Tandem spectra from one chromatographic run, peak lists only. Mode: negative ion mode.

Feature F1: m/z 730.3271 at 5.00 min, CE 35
84.8761[19]|100.9335[42]|104.8525[17]|158.9757[72]|176.8377[22]|462.2874[100]|
552.3379[66]|594.3845[62]|636.7902[22]|684.4353[55]

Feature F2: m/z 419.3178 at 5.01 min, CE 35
69.1035[20]|73.9641[21]|89.0238[100]|109.9476[22]|148.9561[33]|191.8241[21]|
218.7484[22]|228.0916[26]|232.8221[23]|299.1584[21]|311.2701[23]|312.2192[21]|
320.2827[27]|345.0094[21]|357.2841[28]|380.9430[22]|398.4582[22]

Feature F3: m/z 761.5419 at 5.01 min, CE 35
93.0149[6]|129.1611[7]|139.8330[7]|142.1340[8]|144.9699[8]|150.1403[10]|
161.0133[9]|168.0421[23]|173.2060[8]|701.5203[100]

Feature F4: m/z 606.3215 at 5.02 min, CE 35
100.9330[100]|115.9199[95]|138.8287[51]|158.9743[99]|180.8437[48]|192.1364[52]|
271.2404[60]|303.1846[47]|578.5341[56]

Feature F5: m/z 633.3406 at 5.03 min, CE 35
171.0781[95]|181.8257[86]|284.1635[90]|347.7502[99]|364.8689[100]|371.6832[81]|
421.7200[87]

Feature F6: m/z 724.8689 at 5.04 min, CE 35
107.0654[58]|112.9855[95]|123.0398[65]|183.8470[66]|190.1533[62]|191.0088[70]|
248.9000[100]|290.9331[61]|292.3474[60]|311.8014[72]

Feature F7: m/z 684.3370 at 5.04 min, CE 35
104.9177[43]|112.9847[48]|385.9708[29]|400.4429[29]|431.7852[30]|506.3204[100]

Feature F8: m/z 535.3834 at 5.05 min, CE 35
89.0238[100]|100.9331[50]|128.1418[36]|160.8526[36]|362.3009[45]|484.7856[45]|
527.5550[46]

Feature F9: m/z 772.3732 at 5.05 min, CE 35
100.9329[89]|115.9199[53]|144.1648[23]|158.9745[100]|176.1321[24]|178.1263[27]|
401.0636[33]|462.2856[80]|594.3799[76]|644.2498[29]|726.4771[81]

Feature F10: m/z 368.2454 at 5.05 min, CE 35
66.9521[19]|71.0902[16]|183.0496[28]|199.0445[28]|224.0756[55]|268.0652[20]|
296.0971[44]|324.0914[100]

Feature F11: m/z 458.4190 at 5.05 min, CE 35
69.0548[18]|100.9329[100]|115.9200[56]|124.9715[23]|136.9473[19]|148.1693[22]|
158.9748[69]|170.0781[20]|186.9286[43]|230.8208[18]|239.7424[19]|254.9156[32]|
405.6700[24]

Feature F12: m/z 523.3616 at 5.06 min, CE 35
96.0470[57]|112.9850[78]|391.2307[67]|469.2092[100]

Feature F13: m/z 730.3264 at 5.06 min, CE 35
100.9335[20]|104.8755[9]|115.9206[17]|124.8984[10]|158.9753[23]|194.7815[10]|
218.2206[12]|462.2878[71]|521.1041[10]|547.5596[11]|552.3375[58]|584.2526[11]|
594.3853[47]|684.4354[100]

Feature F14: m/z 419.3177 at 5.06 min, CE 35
89.0238[100]|90.9422[31]|148.9559[42]|161.9721[27]|196.9865[30]|217.9996[28]|
228.1868[28]|262.0841[26]|357.2820[65]

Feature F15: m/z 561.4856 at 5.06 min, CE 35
105.9741[11]|111.0050[14]|112.9848[45]|251.1790[13]|553.7891[14]|561.4867[100]

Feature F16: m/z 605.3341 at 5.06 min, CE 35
100.9330[98]|103.0280[16]|104.8606[16]|105.0767[15]|112.9849[21]|115.9201[39]|
158.9745[100]|194.1299[17]|215.8895[16]|228.9174[17]|234.0856[17]|284.9930[18]|
290.6988[18]|315.7233[17]|477.6679[19]

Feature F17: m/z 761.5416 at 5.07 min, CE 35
101.9887[5]|104.8908[7]|150.0504[8]|168.0420[26]|174.9818[8]|189.0400[8]|
244.2345[9]|453.9011[12]|524.1563[10]|596.0140[10]|701.5211[100]

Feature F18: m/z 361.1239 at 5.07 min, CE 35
61.9878[100]|203.8919[7]|250.1966[7]|264.0292[8]|309.7817[7]

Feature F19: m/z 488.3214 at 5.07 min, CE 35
81.9668[94]|112.0633[91]|245.0392[96]|348.1979[99]|354.8318[100]

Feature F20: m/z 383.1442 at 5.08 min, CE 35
76.9634[39]|84.0086[61]|97.0100[39]|178.8970[100]|186.9164[48]|203.0897[46]|
246.8831[58]

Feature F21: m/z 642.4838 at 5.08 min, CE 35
104.8748[41]|114.9457[37]|152.8431[41]|211.8624[38]|321.1047[36]|353.0182[37]|
366.2269[37]|367.0074[43]|383.3730[53]|464.2735[89]|506.3215[69]|582.8309[41]|
596.3715[100]|632.4973[45]|642.4866[80]

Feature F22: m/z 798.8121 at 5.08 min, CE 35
104.9861[46]|110.0691[36]|112.9850[100]|124.8840[49]|126.1366[42]|171.9188[50]|
254.8560[56]|322.9022[86]|366.0948[64]|411.7114[65]|428.1476[70]|481.4445[62]|
610.0123[72]

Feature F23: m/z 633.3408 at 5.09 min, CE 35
81.9616[92]|82.8676[95]|104.9849[95]|170.1150[87]|251.8775[94]|272.9587[84]|
531.1561[100]|531.2134[93]

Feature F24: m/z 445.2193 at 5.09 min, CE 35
68.9952[29]|104.9533[6]|112.9848[100]|231.1941[5]|235.2964[6]|350.0873[6]

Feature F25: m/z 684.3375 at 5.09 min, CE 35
104.9470[34]|112.9847[100]|506.3213[92]|638.4179[56]

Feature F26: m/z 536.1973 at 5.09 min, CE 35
102.1139[26]|113.1462[23]|120.0991[25]|225.9988[35]|353.0258[25]|358.0957[50]|
490.1913[100]

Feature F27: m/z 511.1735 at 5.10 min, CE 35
102.9562[100]|112.9851[47]|139.9344[21]|150.8780[21]|211.2386[25]|219.8130[19]|
238.9305[73]|315.0612[44]|333.0718[57]|465.1677[65]|486.7527[21]

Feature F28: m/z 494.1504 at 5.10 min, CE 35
225.9981[63]|309.0418[48]|358.0959[57]|427.8156[48]|448.1460[100]

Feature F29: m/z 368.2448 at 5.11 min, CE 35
104.9793[22]|152.0824[16]|171.9674[16]|193.7874[16]|199.0439[28]|214.9200[15]|
224.0762[64]|244.2517[21]|296.0960[33]|324.0915[100]

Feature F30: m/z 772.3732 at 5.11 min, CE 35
95.0954[11]|100.9329[60]|102.8926[16]|104.9330[19]|107.9632[18]|109.8875[14]|
115.9200[41]|126.0469[15]|158.9744[53]|182.8449[25]|230.9600[23]|375.2361[24]|
462.2858[70]|503.0691[30]|593.6550[28]|594.3813[100]|656.6300[25]|726.4778[69]

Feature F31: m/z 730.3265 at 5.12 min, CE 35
97.9175[13]|100.9334[25]|104.8635[13]|115.9205[19]|147.9514[14]|157.8563[11]|
158.9753[18]|203.0198[14]|207.9629[13]|215.1075[12]|247.2851[12]|341.8541[14]|
462.2874[64]|484.7119[14]|552.3392[51]|594.3848[38]|684.4367[100]

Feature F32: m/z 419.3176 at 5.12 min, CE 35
64.0808[17]|89.0238[100]|148.9558[48]|244.2634[18]|357.2820[46]|375.2715[23]

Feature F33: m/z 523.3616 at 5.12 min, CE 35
112.9852[100]|123.0458[57]|145.1037[61]|221.1453[63]|251.1744[65]|313.2383[67]|
320.8872[58]|343.6666[66]

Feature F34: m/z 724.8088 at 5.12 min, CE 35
96.8741[57]|112.9857[100]|154.9227[47]|165.8879[52]|248.9603[71]|316.8872[69]|
382.0066[55]|384.8747[68]|412.2857[55]|494.7642[60]|650.1711[52]

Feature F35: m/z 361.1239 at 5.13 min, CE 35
61.9878[100]|77.9221[10]|160.8243[9]|307.7880[10]

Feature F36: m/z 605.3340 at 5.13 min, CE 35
88.9324[13]|94.8629[12]|100.9329[100]|103.0225[13]|115.9200[46]|128.1527[12]|
158.9745[79]|168.0821[13]|185.1889[14]|187.0826[13]|200.9225[16]|352.3459[13]

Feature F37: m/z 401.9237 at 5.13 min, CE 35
78.9960[19]|104.9882[22]|119.9777[25]|129.9750[100]|130.1219[24]|136.8394[25]|
164.0067[21]|167.1513[23]|178.8244[22]

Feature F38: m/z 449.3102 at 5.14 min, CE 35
73.9382[77]|142.9670[90]|255.2828[82]|314.8720[80]|388.8276[100]

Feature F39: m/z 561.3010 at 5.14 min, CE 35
78.9672[36]|101.0876[38]|112.9848[100]|130.1145[33]|233.1974[37]|273.1833[43]|
507.0129[36]|507.9471[40]|543.4763[39]

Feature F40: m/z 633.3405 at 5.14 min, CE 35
104.9808[83]|265.0971[100]|275.0657[89]|287.0243[83]

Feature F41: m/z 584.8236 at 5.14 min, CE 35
86.9133[32]|162.9750[32]|164.2155[32]|236.2860[41]|244.8867[100]|250.1876[35]|
259.3097[40]

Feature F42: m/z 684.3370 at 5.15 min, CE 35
112.9846[81]|125.8315[27]|141.8412[22]|145.9890[21]|167.2183[25]|177.0583[21]|
199.7668[26]|251.8986[26]|354.3932[29]|506.3197[100]|536.0222[24]|638.4155[52]|
642.6843[30]

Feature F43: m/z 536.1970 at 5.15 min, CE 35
125.9521[27]|173.8805[32]|225.9986[57]|358.0949[100]|398.1983[29]|490.1917[44]

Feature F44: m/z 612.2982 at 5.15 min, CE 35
83.9033[41]|89.0385[41]|112.9852[100]|126.1528[45]|141.9786[47]|274.3414[42]|
295.8788[45]|301.3428[46]|403.4587[48]|462.8904[43]|579.9183[47]|599.7738[46]

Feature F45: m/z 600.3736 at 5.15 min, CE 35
132.8692[71]|132.9127[64]|137.8386[60]|173.2051[71]|174.9674[64]|215.8366[65]|
241.1041[83]|422.0601[71]|471.8407[74]|529.9285[73]|554.3643[100]|591.1112[83]|
593.0339[66]

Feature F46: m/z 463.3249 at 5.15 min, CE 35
75.9073[84]|80.9257[97]|229.1466[83]|313.8039[100]|391.7476[90]|455.1303[89]

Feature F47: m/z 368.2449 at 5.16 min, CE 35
170.8364[17]|172.0720[16]|199.0443[21]|224.0764[54]|225.9198[14]|261.1684[14]|
264.0335[17]|281.7771[16]|296.0965[46]|306.0416[17]|324.0914[100]

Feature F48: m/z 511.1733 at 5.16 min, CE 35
82.9459[16]|102.9560[62]|112.9846[18]|134.0198[14]|238.9303[58]|260.8816[18]|
273.3332[20]|315.0609[36]|331.7600[18]|333.0715[100]|358.2761[15]|465.1682[72]|
483.9617[16]

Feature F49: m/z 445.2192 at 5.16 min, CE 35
68.9952[36]|75.0349[5]|76.8767[5]|104.9531[11]|112.9849[100]|121.9965[5]|
156.0642[6]|311.7219[5]|314.3623[5]|358.7528[5]|386.8803[5]

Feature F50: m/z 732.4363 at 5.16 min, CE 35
100.9332[26]|103.0313[18]|366.3842[32]|612.0739[40]|637.4626[33]|686.4311[100]|
702.4387[35]

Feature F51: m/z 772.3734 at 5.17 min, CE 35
85.1120[37]|89.0574[32]|100.9329[58]|104.9027[38]|115.9200[56]|132.1775[51]|
186.9450[49]|278.8932[60]|324.1474[70]|334.7980[62]|370.3934[74]|463.2859[72]|
534.3337[68]|595.3824[76]|727.4840[100]

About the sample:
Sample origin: Homo sapiens
MS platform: Obitrap ID-X Tribrid
Sample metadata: time: 2-10 days (fresh, pre-placement); material: tibial bone; clinical group: deceased body donor; method: HILIC, negative ESI, metabolomics; decomposition stage: Fresh
Dataset: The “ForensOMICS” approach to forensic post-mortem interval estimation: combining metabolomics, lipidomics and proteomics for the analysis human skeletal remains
